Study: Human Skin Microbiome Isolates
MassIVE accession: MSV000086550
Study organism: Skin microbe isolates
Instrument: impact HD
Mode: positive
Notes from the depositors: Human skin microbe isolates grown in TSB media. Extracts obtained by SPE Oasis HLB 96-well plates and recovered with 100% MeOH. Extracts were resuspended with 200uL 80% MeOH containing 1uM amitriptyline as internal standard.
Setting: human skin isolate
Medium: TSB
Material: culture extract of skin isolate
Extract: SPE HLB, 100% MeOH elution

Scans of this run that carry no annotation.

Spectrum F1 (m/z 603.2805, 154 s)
mz         Abund
---------------------
70.0319    17.0
130.0249   13.4
147.0535   52.2
155.0600   9.4
171.0561   28.0
183.1296   100.0
184.1330   12.7
211.1266   46.3
219.0632   28.4
247.0599   20.4
260.1474   25.9
344.1177   19.7
357.2043   62.3
358.2068   14.1

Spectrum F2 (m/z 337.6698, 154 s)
mz         Abund
---------------------
70.0325    30.8
72.0483    17.5
84.0138    9.6
129.0768   8.8
130.0251   36.7
136.0516   29.4
143.0946   74.2
147.0530   67.6
171.0912   11.9
227.0864   19.3
233.1127   44.8
244.1144   100.0
245.1166   8.8
261.1100   8.3

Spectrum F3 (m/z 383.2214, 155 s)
mz         Abund
---------------------
70.0327    16.6
86.0659    6.5
110.0448   4.4
116.0443   9.3
127.0615   100.0
128.0644   8.4
129.0765   4.4
136.0512   4.7
143.0577   4.2
155.0592   92.4
156.0617   4.8
171.0558   4.4
183.1287   4.3
240.1555   4.5

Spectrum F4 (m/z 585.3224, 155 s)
mz         Abund
---------------------
70.0321    22.9
115.0606   20.3
148.0372   17.0
155.0600   17.6
169.1132   25.6
171.0557   34.4
197.1107   24.2
198.1060   25.4
226.1024   100.0
227.1050   16.1
325.1770   20.6
339.1921   29.2
486.2508   49.7
585.3214   29.1

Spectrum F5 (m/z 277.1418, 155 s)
mz         Abund
---------------------
86.0663    10.5
91.0246    23.3
98.9478    13.9
107.0218   66.6
110.0431   7.6
116.9600   5.5
119.0228   18.6
120.0542   31.6
121.0375   9.8
136.0520   100.0
137.0568   7.5
171.0925   14.1
204.1207   13.2
218.0917   4.5

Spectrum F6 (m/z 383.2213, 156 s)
mz         Abund
---------------------
70.0329    14.1
86.0656    8.5
110.0438   8.1
116.0435   6.7
120.0551   9.1
127.0618   100.0
128.0459   10.6
129.0770   11.7
136.0518   8.6
141.0425   7.7
143.0563   6.5
155.0596   75.5
156.0608   8.2
171.0560   6.6

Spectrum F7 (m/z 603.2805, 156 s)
mz         Abund
---------------------
70.0327    27.9
86.0296    27.3
127.0629   34.8
129.0772   52.6
143.0578   28.5
147.0529   60.4
155.0589   57.4
171.0559   88.6
183.1298   100.0
211.1263   54.8
219.0639   28.2
242.0993   27.9
260.1468   27.0
357.2039   58.2

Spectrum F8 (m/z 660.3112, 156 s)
mz         Abund
---------------------
70.0330    21.5
116.0440   35.6
129.0762   26.1
155.0590   27.1
171.0568   34.2
183.1301   100.0
189.0679   27.1
211.1272   30.0
244.1143   17.0
412.1545   23.3
565.2772   16.2
657.3370   36.0
658.3319   33.8
660.3104   46.5

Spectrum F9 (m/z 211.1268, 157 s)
mz         Abund
---------------------
70.0321    45.0
86.0662    26.8
98.0308    25.8
114.0648   12.8
126.0530   4.9
127.0612   6.3
138.1039   43.7
153.0439   20.3
154.0516   100.0
155.0565   9.9
155.1322   14.4
183.1291   23.6
194.0980   5.2
211.1267   30.0

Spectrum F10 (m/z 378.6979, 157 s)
mz         Abund
---------------------
70.0322    21.5
84.0504    28.1
110.0441   85.1
120.0549   19.7
129.0773   80.0
166.0397   44.9
209.0745   15.1
223.1377   19.7
226.1027   14.8
234.1080   22.8
251.1353   37.1
263.1249   100.0
264.1285   13.4
339.1937   15.4

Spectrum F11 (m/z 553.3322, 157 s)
mz         Abund
---------------------
70.0325    4.7
130.0256   3.9
147.0536   21.0
169.1131   3.4
183.1297   16.3
197.1103   3.1
211.1270   26.9
212.1299   3.4
227.0867   5.9
244.1144   100.0
245.1173   12.4
310.2018   4.3
343.1873   3.2
553.3318   8.3

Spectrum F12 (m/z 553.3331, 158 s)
mz         Abund
---------------------
70.0325    7.1
130.0252   4.4
147.0536   23.5
169.1131   4.2
183.1299   18.1
197.1097   3.2
211.1269   27.1
212.1303   3.3
227.0867   7.4
244.1143   100.0
245.1172   13.3
310.2016   3.5
343.1881   2.9
553.3325   7.5

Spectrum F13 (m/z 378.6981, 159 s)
mz         Abund
---------------------
70.0324    20.1
84.0502    32.7
110.0442   85.9
120.0547   20.5
129.0772   83.2
166.0398   45.6
176.0978   13.3
223.1397   19.1
226.1021   15.6
234.1082   27.1
244.1155   14.6
251.1359   43.3
263.1253   100.0
339.1921   13.4

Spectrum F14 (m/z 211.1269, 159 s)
mz         Abund
---------------------
70.0324    42.8
86.0658    23.0
98.0316    31.7
113.0446   5.4
114.0647   18.9
127.0624   6.1
138.1037   56.6
139.1073   4.5
153.0443   17.2
154.0515   100.0
155.0560   5.5
155.1325   12.7
183.1294   21.7
211.1271   31.6

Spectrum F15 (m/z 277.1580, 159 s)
mz         Abund
---------------------
70.0329    33.2
84.0138    25.9
86.0666    18.2
98.9461    10.7
120.0551   100.0
121.0592   9.2
130.0248   23.4
147.0531   13.4
166.0651   27.2
169.1125   18.0
183.1295   29.8
211.1266   31.3
227.0862   8.2
244.1144   8.1

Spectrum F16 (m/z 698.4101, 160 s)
mz         Abund
---------------------
171.0924   11.2
183.1300   41.6
199.0895   10.6
211.1274   55.9
217.1018   67.2
268.1523   25.2
294.1699   21.9
312.1814   100.0
313.1841   18.5
318.1558   40.7
383.2219   15.7
482.2938   21.9
528.3007   42.9
529.3042   12.2

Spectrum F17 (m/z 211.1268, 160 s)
mz         Abund
---------------------
70.0322    77.3
72.0126    13.6
86.0664    17.7
98.0315    35.8
114.0648   49.8
138.1038   79.9
139.1066   8.9
153.0444   18.5
154.0510   100.0
155.1328   13.6
166.1012   10.2
183.1293   32.8
194.0995   16.9
211.1279   53.3

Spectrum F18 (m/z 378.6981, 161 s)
mz         Abund
---------------------
70.0327    27.6
84.0501    45.8
110.0441   89.4
120.0550   23.0
129.0772   82.5
166.0397   36.1
176.0984   13.6
209.0746   15.5
223.1400   21.5
226.1028   13.3
234.1087   27.0
251.1364   37.9
263.1250   100.0
264.1282   15.3

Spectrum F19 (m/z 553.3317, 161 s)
mz         Abund
---------------------
70.0322    18.4
120.0545   14.1
127.0616   21.9
129.0774   31.3
143.0584   14.0
147.0536   21.6
155.0591   27.1
169.1127   11.5
171.0552   23.7
183.1301   21.7
211.1263   29.6
244.1143   100.0
245.1176   11.5
553.3317   10.1

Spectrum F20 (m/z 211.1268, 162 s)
mz         Abund
---------------------
70.0324    100.0
72.0123    22.8
86.0658    12.4
98.0313    28.7
110.0392   8.9
114.0651   55.8
127.0609   8.6
138.1038   70.1
153.0445   14.4
154.0513   93.7
166.1007   18.6
183.1292   23.2
194.0982   9.9
211.1268   75.0

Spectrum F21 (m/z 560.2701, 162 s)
mz         Abund
---------------------
70.0324    7.5
120.0548   14.5
129.0772   3.8
141.0787   25.9
169.0766   39.1
170.0792   3.6
171.0561   3.4
217.1167   5.6
245.0988   100.0
246.1013   12.3
298.1438   4.0
316.1544   7.1
392.1749   9.3
560.2698   6.8

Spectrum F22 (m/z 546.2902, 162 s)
mz         Abund
---------------------
70.0324    11.5
116.0444   15.2
127.0617   5.6
129.0770   5.3
136.0520   13.8
143.0942   12.1
155.0603   5.4
171.0923   6.4
233.1129   100.0
234.1169   17.8
261.1096   47.7
262.1113   7.5
279.1215   17.5
376.1783   17.1

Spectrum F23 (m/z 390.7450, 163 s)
mz         Abund
---------------------
70.0325    33.0
84.0501    32.3
129.0771   27.7
130.0249   30.5
147.0538   54.7
181.1149   19.8
183.1293   27.9
197.1463   18.9
211.1267   20.8
227.0862   19.6
229.1386   17.0
244.1145   100.0
323.2336   17.5
341.2454   29.2

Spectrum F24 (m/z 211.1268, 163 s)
mz         Abund
---------------------
70.0324    100.0
72.0121    11.0
86.0663    14.5
98.0313    63.2
114.0645   53.3
138.1037   98.0
139.1073   8.6
153.0435   13.4
154.0515   82.3
155.1322   10.7
166.1017   8.3
183.1302   25.6
194.0995   9.2
211.1266   84.6

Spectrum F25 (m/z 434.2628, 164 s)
mz         Abund
---------------------
70.0323    15.5
129.0775   22.8
130.0248   15.1
147.0536   45.1
169.1126   13.1
216.1170   18.9
227.0862   12.9
244.1144   100.0
245.1179   10.3
247.0954   11.7
297.1817   11.4
315.1921   13.3
369.2410   14.3
428.2821   12.8

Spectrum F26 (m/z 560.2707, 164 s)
mz         Abund
---------------------
70.0322    17.3
86.0296    7.7
86.0662    9.2
120.0548   22.5
127.0618   7.7
129.0774   13.9
141.0791   28.2
155.0590   11.3
169.0764   44.8
171.0561   14.3
245.0987   100.0
246.1013   11.9
392.1721   8.8
560.2698   8.3

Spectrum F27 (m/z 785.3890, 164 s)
mz         Abund
---------------------
86.0295    29.9
127.0606   40.8
129.0778   35.1
155.0596   70.8
171.0557   62.4
189.0680   40.0
201.0868   39.9
229.0852   61.1
240.1182   26.6
244.1144   27.3
416.2090   32.5
417.2114   66.3
710.3572   51.5
785.3871   100.0

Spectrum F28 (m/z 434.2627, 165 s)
mz         Abund
---------------------
70.0323    28.2
84.0501    15.4
129.0775   96.2
130.0251   13.6
141.0801   13.0
147.0533   40.3
169.0771   14.3
169.1123   13.1
216.1167   18.9
240.1197   12.2
244.1142   100.0
245.1162   15.4
302.1394   42.4
311.1613   15.2

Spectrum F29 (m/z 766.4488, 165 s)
mz         Abund
---------------------
129.0775   57.4
155.0597   18.9
169.1130   27.2
171.0566   13.6
189.0682   12.9
197.1102   30.8
268.1525   20.1
399.2534   47.2
536.3156   13.3
564.3123   25.0
568.3070   11.0
635.3500   15.8
764.4318   28.6
766.4492   100.0

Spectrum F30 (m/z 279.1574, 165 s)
mz         Abund
---------------------
86.0650    4.4
93.0415    1.6
98.9474    8.9
103.0262   11.8
104.0277   2.0
110.0446   1.9
116.9604   3.8
117.0449   2.1
120.0550   100.0
121.0586   10.5
130.9766   4.1
136.0500   1.9
191.0028   1.7
191.0648   1.7

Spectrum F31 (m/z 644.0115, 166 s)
mz         Abund
---------------------
70.0330    71.8
86.0290    40.0
115.0603   45.5
120.0561   45.3
127.0624   50.0
129.0775   66.2
141.0786   39.5
143.0577   52.4
143.0948   38.9
155.0598   94.6
171.0550   100.0
183.1311   44.1
189.0691   57.9
226.1020   52.3

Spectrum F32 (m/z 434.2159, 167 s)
mz         Abund
---------------------
70.0325    29.0
84.0502    20.7
110.0443   61.2
120.0545   16.8
129.0775   100.0
176.0979   13.8
226.1030   15.3
244.1141   16.5
251.1360   14.7
263.1256   92.0
264.1292   14.5
289.1461   12.6
302.1376   19.6
434.2159   12.8

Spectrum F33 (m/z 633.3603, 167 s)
mz         Abund
---------------------
70.0325    13.2
127.0609   12.4
129.0769   15.0
130.0256   13.7
136.0513   20.9
147.0535   57.9
155.0586   12.2
171.0560   19.8
183.1298   100.0
211.1267   49.1
249.1445   22.4
260.1472   28.0
357.2049   84.4
358.2061   18.7

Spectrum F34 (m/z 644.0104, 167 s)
mz         Abund
---------------------
70.0327    44.5
86.0303    42.3
86.0664    28.3
115.0599   29.9
120.0550   28.1
127.0615   45.4
129.0778   40.9
143.0575   35.5
143.0941   20.7
155.0593   54.7
171.0552   100.0
186.1043   22.9
189.0675   44.5
226.1020   27.9

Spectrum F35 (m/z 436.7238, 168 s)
mz         Abund
---------------------
70.0323    23.0
84.0503    15.6
110.0442   59.8
120.0544   13.2
129.0775   74.9
166.0402   13.3
176.0982   18.4
207.1320   12.7
226.1019   15.0
244.1145   10.7
251.1360   15.6
263.1254   100.0
264.1282   13.9
337.1408   10.3

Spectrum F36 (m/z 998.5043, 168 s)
mz         Abund
---------------------
229.0848   5.8
342.1765   5.5
521.2698   4.6
597.2699   10.7
630.3287   16.3
631.3320   5.2
682.3605   5.1
710.3572   21.6
711.3597   8.3
767.3790   4.2
866.4478   13.3
867.4496   6.1
981.4763   5.6
998.5030   100.0

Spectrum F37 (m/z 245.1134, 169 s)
mz         Abund
---------------------
70.0324    15.4
98.0315    6.0
103.0260   9.4
120.0548   53.9
126.0533   3.4
131.0242   3.9
137.0472   4.4
148.0526   4.0
153.0438   14.9
154.0515   100.0
155.0545   7.8
172.0915   20.0
217.1155   6.0
245.1136   8.1

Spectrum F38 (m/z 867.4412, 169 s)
mz         Abund
---------------------
127.0613   22.5
129.0790   23.8
155.0590   40.6
171.0553   34.4
189.0663   29.3
226.1035   27.4
244.1143   29.3
263.1242   22.4
400.1965   23.0
414.1946   66.9
577.3091   31.8
605.3012   50.2
606.3040   22.8
867.4390   100.0

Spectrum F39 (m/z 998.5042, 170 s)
mz         Abund
---------------------
229.0862   10.2
342.1759   8.6
521.2722   7.6
597.2708   15.1
630.3286   20.4
631.3329   7.5
682.3593   8.1
710.3554   23.9
711.3568   10.5
767.3771   5.8
866.4495   14.7
867.4510   7.3
981.4769   7.1
998.5029   100.0

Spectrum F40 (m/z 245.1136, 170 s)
mz         Abund
---------------------
70.0324    16.0
98.0310    7.4
103.0261   8.0
111.9999   3.5
120.0550   56.4
126.0533   3.9
131.0253   3.3
148.0523   3.1
153.0438   14.5
154.0513   100.0
155.0556   5.7
172.0915   18.9
217.1162   5.5
245.1129   7.8

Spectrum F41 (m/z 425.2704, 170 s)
mz         Abund
---------------------
70.0325    29.2
86.0660    12.7
116.0438   25.7
130.9769   20.3
148.9895   10.0
155.0589   9.8
169.1130   100.0
183.1296   73.7
184.1338   9.6
197.1100   41.3
211.1266   94.1
212.1299   12.5
215.1215   13.7
310.2011   14.1

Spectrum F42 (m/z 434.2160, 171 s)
mz         Abund
---------------------
70.0324    37.6
84.0504    17.6
86.0663    19.6
110.0439   66.0
120.0536   27.9
129.0775   81.3
166.0396   17.2
166.0672   16.5
173.1086   19.6
244.1153   17.7
251.1349   24.1
263.1260   100.0
264.1297   17.0
337.1395   15.1

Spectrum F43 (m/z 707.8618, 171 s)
mz         Abund
---------------------
70.0324    22.7
143.0943   45.0
147.0537   34.6
171.0924   27.5
213.1060   63.6
233.1131   100.0
261.1093   53.6
279.1216   45.7
298.1637   25.3
397.2381   75.3
493.2449   21.8
496.3083   86.3
622.8088   56.6
623.3090   46.5

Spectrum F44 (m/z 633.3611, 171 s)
mz         Abund
---------------------
70.0326    15.2
86.0661    23.7
183.1299   100.0
211.1270   98.8
212.1297   17.0
242.1349   22.5
247.0936   20.1
292.1177   69.9
293.1023   63.6
310.1292   48.5
339.1932   59.0
452.2823   20.7
520.2726   42.9
633.3606   62.3

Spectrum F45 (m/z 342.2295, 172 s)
mz         Abund
---------------------
70.0325    27.5
72.0480    3.0
84.0489    2.1
86.0658    19.1
98.0318    3.4
110.0441   4.2
129.0781   2.6
130.0391   2.2
136.0535   2.1
183.0914   3.0
183.1295   13.4
211.1261   4.7
229.1389   100.0
230.1415   10.2

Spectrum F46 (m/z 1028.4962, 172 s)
mz         Abund
---------------------
211.1273   9.2
212.0861   35.8
309.1437   10.9
413.1987   9.9
422.2336   33.3
479.2545   10.5
502.2480   100.0
503.2514   23.4
624.2969   10.0
713.3467   99.8
714.3512   39.2
737.3852   26.5
881.4391   9.2
1028.4958  68.7

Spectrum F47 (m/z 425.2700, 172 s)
mz         Abund
---------------------
70.0323    60.5
86.0662    26.0
110.0436   24.2
120.0549   47.4
130.9771   100.0
136.0514   43.9
148.9893   55.6
155.0587   24.0
167.0013   27.9
169.1134   62.6
183.1297   73.5
197.1109   38.1
211.1270   70.0
263.1263   55.6

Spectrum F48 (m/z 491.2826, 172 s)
mz         Abund
---------------------
70.0325    12.0
116.0444   2.9
120.0552   1.9
129.0772   2.6
136.0518   41.3
137.0551   4.4
183.1299   3.4
227.0857   2.0
229.1389   100.0
230.1420   12.4
235.1288   15.2
236.1320   2.0
244.1150   2.1
263.1252   1.7

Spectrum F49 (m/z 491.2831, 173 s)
mz         Abund
---------------------
70.0325    18.8
116.0444   4.3
120.0547   3.7
129.0774   3.9
136.0515   50.2
137.0548   5.0
147.0536   2.3
183.1299   3.9
227.0868   2.4
229.1387   100.0
230.1418   13.0
235.1285   14.6
236.1311   2.5
244.1144   4.2

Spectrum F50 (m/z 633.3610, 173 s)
mz         Abund
---------------------
70.0326    28.9
86.0661    26.7
129.0778   27.5
171.0565   25.3
183.1298   100.0
189.0677   23.6
211.1267   88.5
242.1358   19.5
292.1171   59.1
293.1020   56.7
310.1284   38.7
339.1934   49.4
520.2764   26.8
633.3600   51.2

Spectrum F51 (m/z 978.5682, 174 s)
mz         Abund
---------------------
244.1142   38.3
245.1170   4.8
426.2300   9.2
440.2448   22.9
441.2464   5.6
511.3203   5.2
539.3169   18.6
540.3200   6.5
553.3345   5.2
622.3574   6.3
707.4460   6.9
735.4418   32.6
736.4483   13.0
978.5679   100.0

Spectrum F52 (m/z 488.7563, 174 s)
mz         Abund
---------------------
70.0327    8.6
116.0443   6.5
120.0550   4.8
129.0770   3.5
136.0517   22.5
147.0537   3.4
183.1304   2.7
227.0869   4.6
229.1389   100.0
230.1424   7.7
235.1285   14.5
244.1146   7.5
245.1140   9.5
263.1258   2.4

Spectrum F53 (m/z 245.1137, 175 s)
mz         Abund
---------------------
70.0326    18.1
98.0314    29.8
103.0265   12.9
111.9995   3.4
120.0550   93.6
121.0579   6.4
126.0534   4.1
137.0477   4.0
153.0438   15.4
154.0514   100.0
155.0548   5.7
172.0917   15.8
217.1173   5.0
245.1139   7.0

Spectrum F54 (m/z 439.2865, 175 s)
mz         Abund
---------------------
70.0324    16.9
86.0664    9.5
98.0315    8.3
126.0302   7.3
129.0777   3.4
169.1128   4.4
183.1295   19.4
184.1315   2.6
195.0943   3.4
211.1271   12.3
229.1390   100.0
230.1420   13.1
326.1971   59.7
327.2001   9.7

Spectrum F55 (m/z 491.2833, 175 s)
mz         Abund
---------------------
70.0324    25.7
116.0441   29.8
120.0553   34.5
129.0775   19.4
136.0520   48.6
169.1130   18.0
217.1160   11.7
226.1393   11.2
227.0860   11.8
229.1388   100.0
230.1418   14.0
235.1290   11.9
245.1136   92.7
246.1178   12.8

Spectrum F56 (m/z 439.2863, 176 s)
mz         Abund
---------------------
70.0322    32.2
86.0662    12.3
98.0312    9.8
126.0301   10.1
129.0772   11.5
169.1123   16.2
183.1296   21.9
197.1098   8.5
211.1264   10.5
229.1389   100.0
230.1421   13.2
263.1250   8.5
326.1970   57.6
327.1994   9.7

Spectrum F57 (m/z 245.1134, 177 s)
mz         Abund
---------------------
70.0318    20.6
91.0235    4.0
98.0318    31.0
103.0262   11.7
120.0546   85.6
121.0576   6.1
125.0449   5.9
137.0456   4.0
153.0431   18.1
154.0514   100.0
155.0538   8.3
172.0907   19.4
217.1157   5.4
245.1119   4.6

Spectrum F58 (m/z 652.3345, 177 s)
mz         Abund
---------------------
70.0324    8.8
136.0514   20.6
183.1297   22.0
211.1270   35.7
212.1303   4.0
233.1126   12.4
261.1096   10.1
279.1212   100.0
280.1248   14.8
356.1883   3.3
374.1994   13.1
442.1909   11.9
539.2471   4.7
652.3340   16.6

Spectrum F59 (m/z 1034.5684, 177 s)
mz         Abund
---------------------
127.0625   3.7
155.0595   4.8
169.1120   5.8
171.0561   5.0
186.1099   3.8
189.0692   7.2
197.1082   4.5
244.1110   7.4
285.1426   6.1
357.1702   4.4
414.1938   7.9
468.2527   4.0
1032.5170  4.0
1034.5699  100.0

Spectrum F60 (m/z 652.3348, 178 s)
mz         Abund
---------------------
70.0325    12.2
86.0664    4.7
136.0519   22.6
183.1302   29.1
211.1269   37.8
212.1286   6.0
233.1134   15.3
261.1096   10.1
279.1216   100.0
280.1244   19.3
374.1994   11.4
442.1920   11.9
539.2500   5.5
652.3344   14.3

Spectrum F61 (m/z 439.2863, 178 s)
mz         Abund
---------------------
70.0325    31.6
86.0661    15.1
120.0548   11.6
126.0297   11.2
129.0773   11.3
136.0515   9.9
169.1126   11.5
183.1297   74.4
195.0935   8.0
211.1265   34.1
229.1386   100.0
230.1424   12.9
326.1972   66.5
327.1985   11.0

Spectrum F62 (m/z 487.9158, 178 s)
mz         Abund
---------------------
70.0326    24.4
84.0505    28.1
116.0444   100.0
120.0549   23.3
129.0775   46.1
136.0518   23.9
169.1130   32.6
197.1097   14.2
217.1167   23.7
226.1388   40.8
227.0867   46.1
240.1189   14.5
245.1132   13.9
389.1800   20.3

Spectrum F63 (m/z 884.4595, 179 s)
mz         Abund
---------------------
155.0605   15.5
171.0556   21.1
189.0677   14.4
229.0841   24.9
240.1190   17.4
342.1763   23.1
369.1680   16.0
516.2820   36.8
517.2838   13.5
597.2701   24.3
598.2757   15.5
710.3580   50.3
711.3599   17.4
884.4574   100.0

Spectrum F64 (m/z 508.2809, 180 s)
mz         Abund
---------------------
70.0326    26.5
120.0549   28.1
136.0518   91.6
155.0598   46.2
183.1301   39.1
217.1167   76.4
226.1389   20.0
233.1131   38.2
244.1508   100.0
245.1136   30.3
252.1205   28.7
261.1099   33.9
337.2142   86.3
365.2100   53.8

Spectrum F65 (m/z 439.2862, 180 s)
mz         Abund
---------------------
70.0325    18.8
86.0662    14.2
98.0315    5.0
116.0444   15.1
120.0552   3.8
126.0295   5.2
183.1296   100.0
184.1328   11.8
211.1267   82.1
212.1305   9.4
229.1389   39.6
230.1416   5.7
324.2178   8.4
326.1970   18.5

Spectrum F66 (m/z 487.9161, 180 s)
mz         Abund
---------------------
70.0323    23.7
84.0500    29.3
116.0443   100.0
120.0547   25.1
129.0773   48.1
136.0510   26.3
169.1121   33.9
217.1167   15.7
226.1390   36.7
227.0867   34.0
240.1186   13.8
245.1133   17.8
389.1781   20.1
389.2078   13.4

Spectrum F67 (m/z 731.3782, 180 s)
mz         Abund
---------------------
116.0444   37.4
129.0777   37.7
130.9768   52.4
148.9890   28.0
171.0560   28.2
189.0689   26.9
226.1398   31.2
227.0859   61.6
240.1210   24.4
302.1590   30.1
377.0076   57.4
389.1788   27.7
622.0283   100.0
731.3780   71.1

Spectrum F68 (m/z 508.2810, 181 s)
mz         Abund
---------------------
70.0325    34.5
120.0551   26.7
136.0517   100.0
155.0596   42.3
183.1299   43.1
217.1168   72.1
229.1388   80.1
233.1129   33.1
244.1510   95.0
245.1138   28.6
252.1200   28.0
261.1099   30.6
337.2143   80.4
365.2102   46.6

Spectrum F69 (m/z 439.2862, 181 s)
mz         Abund
---------------------
70.0324    17.6
86.0663    13.1
98.0313    3.6
116.0443   17.2
126.0288   4.4
183.1298   100.0
184.1332   11.3
211.1269   77.5
212.1298   10.0
229.1389   28.9
230.1423   3.2
324.2178   7.8
326.1976   10.8
439.2867   2.9

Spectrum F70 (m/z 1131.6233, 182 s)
mz         Abund
---------------------
70.0328    0.5
169.1131   0.5
171.0561   0.7
189.0679   0.8
393.2194   0.8
437.1975   0.6
508.2869   0.6
565.3098   1.1
891.5489   1.5
1034.5560  0.6
1129.5442  0.6
1131.6217  100.0

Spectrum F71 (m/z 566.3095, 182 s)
mz         Abund
---------------------
70.0323    14.9
155.0591   11.1
169.1127   100.0
170.1153   11.5
197.1102   26.6
329.1862   7.7
338.1245   41.6
339.1271   11.5
409.2013   34.0
410.2458   9.1
437.1974   28.3
446.2676   10.7
525.3118   26.7
526.3130   8.6

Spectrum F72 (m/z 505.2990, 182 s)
mz         Abund
---------------------
70.0324    42.4
120.0548   24.0
136.0518   100.0
147.0903   15.1
155.0597   56.9
183.1300   38.6
217.1168   42.1
229.1387   97.6
233.1131   18.7
244.1507   49.0
245.1142   16.6
252.1196   22.3
337.2142   49.5
365.2104   21.5

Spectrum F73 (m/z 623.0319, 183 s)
mz         Abund
---------------------
289.9321   8.1
331.9447   14.2
351.9515   10.1
393.9644   26.1
413.9710   15.0
415.9661   15.1
455.9829   23.1
457.9786   7.1
475.9902   24.8
477.9857   37.7
540.0040   99.6
541.0064   10.5
558.0154   35.2
623.0318   100.0

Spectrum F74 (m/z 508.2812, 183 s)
mz         Abund
---------------------
70.0327    29.7
120.0548   23.9
136.0513   100.0
155.0593   39.8
183.1289   31.6
217.1174   61.0
229.1384   63.7
233.1132   28.3
244.1507   85.0
245.1133   27.2
252.1199   26.2
261.1096   27.6
337.2137   76.7
365.2098   48.1

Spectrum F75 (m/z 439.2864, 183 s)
mz         Abund
---------------------
70.0323    26.3
86.0666    15.3
98.0309    4.7
116.0444   17.8
120.0552   7.5
126.0296   5.0
183.1298   100.0
184.1340   12.2
211.1266   77.7
212.1309   11.5
229.1385   37.0
324.2191   9.4
326.1966   18.9
439.2862   4.4

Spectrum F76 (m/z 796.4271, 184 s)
mz         Abund
---------------------
120.0551   22.5
127.0621   21.7
129.0784   20.8
155.0601   26.9
171.0552   40.3
183.1306   57.1
189.0684   20.9
211.1264   33.3
292.1166   31.4
293.1010   59.5
310.1277   35.1
339.1943   67.5
520.2719   100.0
521.2742   33.8

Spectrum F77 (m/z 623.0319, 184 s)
mz         Abund
---------------------
289.9308   7.6
331.9437   14.3
351.9514   9.0
393.9639   24.4
413.9709   15.9
415.9663   14.6
455.9825   21.9
457.9792   6.6
475.9900   23.9
477.9853   39.1
540.0040   100.0
541.0058   11.1
558.0146   32.6
623.0312   97.8

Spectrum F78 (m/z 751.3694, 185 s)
mz         Abund
---------------------
136.0521   19.5
166.0650   25.6
169.1128   31.5
197.1099   25.6
209.0744   17.2
233.1136   34.0
261.1097   59.1
263.1257   79.8
326.1613   64.5
360.1838   30.8
461.2339   18.2
489.2305   100.0
490.2328   29.7
751.3689   77.1

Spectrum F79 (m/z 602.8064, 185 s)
mz         Abund
---------------------
104.0253   31.6
116.0447   83.4
120.0546   28.5
129.0773   26.3
136.0521   26.1
169.1121   20.0
181.0762   24.9
217.1167   40.6
226.1395   37.6
227.0865   100.0
245.1121   32.2
326.1617   22.4
376.1619   36.3
389.2127   18.5

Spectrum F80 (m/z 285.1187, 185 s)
mz         Abund
---------------------
84.0511    25.9
98.9469    26.4
110.0454   39.5
112.9635   15.6
120.0550   8.6
130.0408   36.7
130.9767   100.0
131.9793   13.5
148.9887   81.8
167.0022   38.8
191.0040   45.6
209.0117   12.6
231.1104   21.4
285.1179   30.2

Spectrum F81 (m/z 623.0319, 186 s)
mz         Abund
---------------------
289.9313   8.4
331.9445   14.7
351.9520   9.4
393.9642   23.9
413.9710   16.1
415.9666   14.5
455.9827   22.4
457.9781   6.4
475.9901   24.1
477.9857   39.5
540.0040   98.9
541.0066   9.7
558.0146   32.8
623.0314   100.0

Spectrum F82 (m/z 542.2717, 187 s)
mz         Abund
---------------------
70.0321    21.9
84.0500    16.5
120.0553   16.0
129.0778   17.3
136.0519   23.4
166.0651   10.9
169.1125   37.2
197.1105   20.2
217.1158   12.1
226.1389   18.9
263.1255   100.0
264.1275   18.5
326.1608   11.8
405.1739   11.3

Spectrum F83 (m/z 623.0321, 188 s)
mz         Abund
---------------------
289.9319   8.4
331.9442   13.5
351.9515   8.9
393.9637   24.1
413.9706   15.3
415.9657   13.9
455.9834   21.1
457.9791   6.2
475.9895   25.6
477.9856   38.5
540.0040   100.0
541.0067   11.0
558.0157   33.2
623.0319   97.4

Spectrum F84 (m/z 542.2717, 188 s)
mz         Abund
---------------------
70.0322    30.6
120.0548   16.1
129.0774   21.0
136.0521   19.8
166.0651   11.7
169.1134   31.3
181.0767   12.4
197.1093   16.1
226.1393   24.2
263.1259   100.0
264.1295   21.8
326.1623   16.7
341.1736   11.3
405.1745   15.2

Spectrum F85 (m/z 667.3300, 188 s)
mz         Abund
---------------------
70.0324    28.3
116.0439   73.7
167.0604   30.1
171.0554   27.1
185.0722   54.2
217.1181   76.2
226.1032   28.0
226.1388   50.6
227.0860   100.0
233.0802   67.5
245.1117   46.4
326.1575   37.4
326.1971   37.6
537.2871   30.9

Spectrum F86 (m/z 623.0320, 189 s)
mz         Abund
---------------------
289.9310   8.0
331.9438   14.7
351.9524   8.7
393.9637   26.1
413.9706   14.8
415.9665   14.2
455.9826   20.9
457.9785   6.2
475.9899   23.2
477.9853   38.4
540.0040   100.0
541.0063   11.2
558.0154   34.1
623.0315   98.9

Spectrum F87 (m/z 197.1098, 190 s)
mz         Abund
---------------------
70.0323    40.3
72.0480    15.9
98.0312    46.3
98.9474    32.5
116.9605   18.5
124.0862   42.1
132.9335   30.7
137.0476   12.7
141.1165   14.1
150.9475   34.1
153.0427   21.8
154.0507   100.0
169.1108   17.9
197.1093   36.8

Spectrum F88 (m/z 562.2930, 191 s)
mz         Abund
---------------------
70.0322    16.9
120.0552   21.0
129.0777   8.7
166.0652   11.8
169.1133   7.5
197.1107   8.3
217.1163   9.8
226.1393   18.1
263.1257   100.0
264.1288   17.0
326.1614   9.7
373.2159   9.8
389.2112   7.2
536.2842   16.0

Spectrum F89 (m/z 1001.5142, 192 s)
mz         Abund
---------------------
120.0541   6.1
230.0980   18.6
233.1129   6.0
245.1122   7.1
261.1117   8.2
337.2109   16.6
365.2105   26.4
594.3225   44.2
595.3283   18.0
741.3900   7.8
744.4111   5.7
772.4036   17.2
773.4056   8.9
1001.5156  100.0

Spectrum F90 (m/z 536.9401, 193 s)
mz         Abund
---------------------
70.0327    25.7
84.0503    16.9
120.0549   13.0
129.0775   29.9
136.0517   16.6
169.1127   29.0
197.1102   13.0
215.1206   12.0
217.1165   15.6
226.1392   24.0
240.1191   12.6
263.1257   100.0
264.1292   16.1
389.1780   16.1

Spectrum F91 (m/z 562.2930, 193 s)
mz         Abund
---------------------
70.0327    14.2
120.0553   19.5
129.0776   8.5
166.0649   9.8
169.1132   8.9
209.0742   6.9
217.1175   13.0
226.1395   14.1
263.1259   100.0
264.1293   16.2
326.1607   13.5
373.2172   7.6
389.2146   7.8
536.2846   18.0
